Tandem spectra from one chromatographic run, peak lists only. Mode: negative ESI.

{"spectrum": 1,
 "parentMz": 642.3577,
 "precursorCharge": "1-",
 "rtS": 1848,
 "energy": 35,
 "ions": {"399.367": 42, "468.368": 47, "479.378": 67, "486.377": 68, "496.445": 183, "497.451": 65, "513.449": 35, "582.423": 60, "583.449": 32, "600.421": 94, "601.546": 38, "624.468": 1000, "625.440": 492, "626.498": 32}}

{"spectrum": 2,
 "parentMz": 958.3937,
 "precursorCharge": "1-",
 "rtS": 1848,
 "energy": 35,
 "ions": {"644.456": 50, "662.494": 75, "669.469": 81, "670.584": 49, "687.482": 42, "701.443": 101, "702.475": 50, "713.397": 531, "714.453": 204, "731.437": 222, "732.477": 83, "842.446": 34, "860.409": 1000, "861.422": 428}}

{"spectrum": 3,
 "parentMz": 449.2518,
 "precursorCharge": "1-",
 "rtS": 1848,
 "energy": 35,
 "ions": {"212.167": 90, "301.175": 58, "318.260": 54, "407.300": 333, "432.328": 1000}}

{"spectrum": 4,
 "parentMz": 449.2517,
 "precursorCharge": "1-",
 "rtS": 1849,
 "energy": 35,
 "ions": {"212.084": 64, "301.219": 46, "318.249": 51, "407.317": 300, "432.296": 1000}}

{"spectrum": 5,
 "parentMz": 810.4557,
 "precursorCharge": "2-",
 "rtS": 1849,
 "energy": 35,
 "ions": {"340.240": 39, "678.245": 1000, "679.027": 112, "1262.640": 51, "1263.778": 42}}

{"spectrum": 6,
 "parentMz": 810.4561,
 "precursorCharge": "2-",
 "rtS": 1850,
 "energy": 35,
 "ions": {"340.179": 48, "583.460": 30, "678.207": 1000, "1262.774": 49, "1263.729": 44}}

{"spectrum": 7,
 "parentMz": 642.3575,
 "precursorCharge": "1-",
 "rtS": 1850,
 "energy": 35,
 "ions": {"399.428": 39, "468.369": 54, "479.390": 61, "486.391": 72, "496.407": 172, "497.447": 71, "513.433": 31, "582.457": 52, "583.550": 34, "600.396": 92, "601.508": 37, "607.443": 37, "624.466": 1000, "625.424": 485}}

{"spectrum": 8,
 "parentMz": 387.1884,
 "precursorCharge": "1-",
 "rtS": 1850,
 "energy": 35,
 "ions": {"238.078": 214, "241.198": 37, "256.167": 118, "369.247": 1000}}

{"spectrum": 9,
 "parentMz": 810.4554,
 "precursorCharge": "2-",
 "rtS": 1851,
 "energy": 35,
 "ions": {"340.219": 57, "678.217": 1000, "1262.764": 56}}

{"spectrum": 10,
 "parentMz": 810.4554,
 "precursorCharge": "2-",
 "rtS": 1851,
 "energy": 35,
 "ions": {"340.311": 54, "678.223": 1000, "679.047": 105, "1262.652": 56, "1263.768": 36}}

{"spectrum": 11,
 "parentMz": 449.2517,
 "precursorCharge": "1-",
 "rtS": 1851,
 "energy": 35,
 "ions": {"212.147": 83, "301.298": 49, "318.268": 50, "407.322": 321, "432.311": 1000}}

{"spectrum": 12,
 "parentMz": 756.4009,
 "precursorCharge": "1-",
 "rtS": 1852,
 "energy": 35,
 "ions": {"468.410": 52, "479.328": 50, "496.466": 140, "513.492": 45, "582.428": 86, "600.448": 117, "624.433": 1000, "642.405": 75, "696.420": 30, "714.474": 226, "720.430": 39, "721.401": 43, "722.453": 48, "738.415": 276, "739.426": 283}}

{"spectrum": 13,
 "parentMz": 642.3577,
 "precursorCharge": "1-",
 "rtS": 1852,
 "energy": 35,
 "ions": {"399.386": 46, "468.355": 56, "479.398": 62, "480.459": 30, "486.372": 67, "496.391": 175, "497.470": 67, "513.447": 38, "582.440": 58, "583.568": 31, "600.379": 95, "601.553": 31, "607.453": 31, "624.465": 1000, "625.394": 483}}

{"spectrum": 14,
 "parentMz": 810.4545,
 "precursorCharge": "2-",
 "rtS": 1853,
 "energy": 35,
 "ions": {"340.225": 40, "678.202": 1000, "1262.651": 49, "1263.665": 32}}

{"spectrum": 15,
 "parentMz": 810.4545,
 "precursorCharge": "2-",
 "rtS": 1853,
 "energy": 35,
 "ions": {"340.287": 43, "678.217": 1000, "679.056": 105, "1262.703": 44, "1263.723": 36}}

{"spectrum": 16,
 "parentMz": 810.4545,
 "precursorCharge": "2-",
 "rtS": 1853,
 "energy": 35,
 "ions": {"340.289": 71, "491.384": 36, "583.487": 41, "678.054": 1000, "678.836": 847, "739.397": 31, "753.477": 30, "997.623": 30, "1262.704": 69, "1263.602": 47}}

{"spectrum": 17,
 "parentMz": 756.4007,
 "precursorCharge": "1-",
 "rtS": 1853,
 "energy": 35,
 "ions": {"468.404": 57, "479.484": 44, "496.460": 146, "513.486": 45, "582.456": 99, "600.390": 106, "624.462": 1000, "642.409": 61, "714.484": 204, "720.558": 31, "721.466": 43, "722.483": 36, "738.452": 282, "739.439": 292}}

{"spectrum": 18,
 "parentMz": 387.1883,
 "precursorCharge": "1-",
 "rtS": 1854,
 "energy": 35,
 "ions": {"238.092": 216, "241.133": 47, "256.177": 99, "369.229": 1000}}

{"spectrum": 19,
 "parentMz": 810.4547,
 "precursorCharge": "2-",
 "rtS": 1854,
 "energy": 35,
 "ions": {"340.333": 52, "678.212": 1000, "679.125": 181, "1262.714": 49, "1263.730": 32}}

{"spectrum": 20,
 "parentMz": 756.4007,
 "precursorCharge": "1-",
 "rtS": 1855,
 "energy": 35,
 "ions": {"468.364": 57, "479.325": 53, "496.394": 129, "513.389": 37, "582.427": 78, "600.385": 93, "624.450": 1000, "642.493": 56, "696.438": 40, "714.499": 181, "720.473": 33, "721.480": 40, "722.438": 40, "738.457": 292, "739.407": 289}}

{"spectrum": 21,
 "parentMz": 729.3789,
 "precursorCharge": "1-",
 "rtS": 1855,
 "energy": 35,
 "ions": {"336.398": 40, "354.317": 187, "372.346": 38, "451.275": 83, "469.318": 327, "600.370": 38, "693.434": 32, "711.425": 1000, "712.371": 43}}

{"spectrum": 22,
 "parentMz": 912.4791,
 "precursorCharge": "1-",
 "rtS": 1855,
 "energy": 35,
 "ions": {"355.302": 66, "457.401": 30, "554.383": 113, "570.369": 31, "655.436": 128, "667.428": 154, "668.510": 68, "685.383": 1000, "751.495": 31, "781.414": 202, "882.602": 305, "894.453": 482, "895.528": 247}}

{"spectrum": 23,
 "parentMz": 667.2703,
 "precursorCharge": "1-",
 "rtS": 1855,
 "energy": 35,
 "ions": {"242.168": 34, "256.227": 54, "282.212": 52, "330.290": 182, "396.414": 44, "410.320": 191, "440.250": 970, "569.335": 1000}}

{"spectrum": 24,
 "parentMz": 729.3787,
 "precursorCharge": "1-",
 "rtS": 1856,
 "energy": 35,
 "ions": {"354.309": 191, "372.342": 38, "451.276": 83, "469.353": 321, "600.435": 33, "693.422": 37, "711.434": 1000, "712.412": 36}}

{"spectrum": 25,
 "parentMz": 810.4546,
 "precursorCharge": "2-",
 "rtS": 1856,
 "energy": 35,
 "ions": {"340.238": 50, "678.219": 1000, "679.140": 179, "739.488": 31, "1262.751": 53, "1263.714": 37}}

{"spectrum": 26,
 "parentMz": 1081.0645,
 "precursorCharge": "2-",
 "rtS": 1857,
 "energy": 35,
 "ions": {"1020.008": 31, "1028.999": 129, "1029.621": 108, "1032.322": 121, "1041.359": 1000, "1050.369": 65, "1063.399": 64, "1988.987": 60, "1990.071": 63}}

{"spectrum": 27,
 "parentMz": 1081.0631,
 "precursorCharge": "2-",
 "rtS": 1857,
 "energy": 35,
 "ions": {"1020.109": 38, "1029.120": 182, "1032.193": 170, "1041.072": 1000, "1041.755": 35, "1050.119": 92, "1062.984": 45, "1988.999": 123}}

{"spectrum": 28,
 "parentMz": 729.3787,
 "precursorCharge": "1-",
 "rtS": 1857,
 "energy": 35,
 "ions": {"354.279": 160, "355.262": 47, "372.316": 43, "451.297": 77, "469.322": 352, "470.320": 76, "711.438": 1000, "712.449": 361}}

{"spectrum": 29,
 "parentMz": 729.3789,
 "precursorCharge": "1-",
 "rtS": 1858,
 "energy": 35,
 "ions": {"336.346": 40, "354.318": 181, "372.298": 41, "451.304": 88, "469.283": 355, "600.524": 32, "711.470": 1000, "712.385": 37}}

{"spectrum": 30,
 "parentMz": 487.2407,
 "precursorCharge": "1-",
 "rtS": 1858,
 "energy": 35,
 "ions": {"340.268": 297, "358.237": 520, "469.293": 1000}}

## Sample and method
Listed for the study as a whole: food metagenome, blank sample
Mass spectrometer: LTQ-FT (Thermo Fisher Scientific)
This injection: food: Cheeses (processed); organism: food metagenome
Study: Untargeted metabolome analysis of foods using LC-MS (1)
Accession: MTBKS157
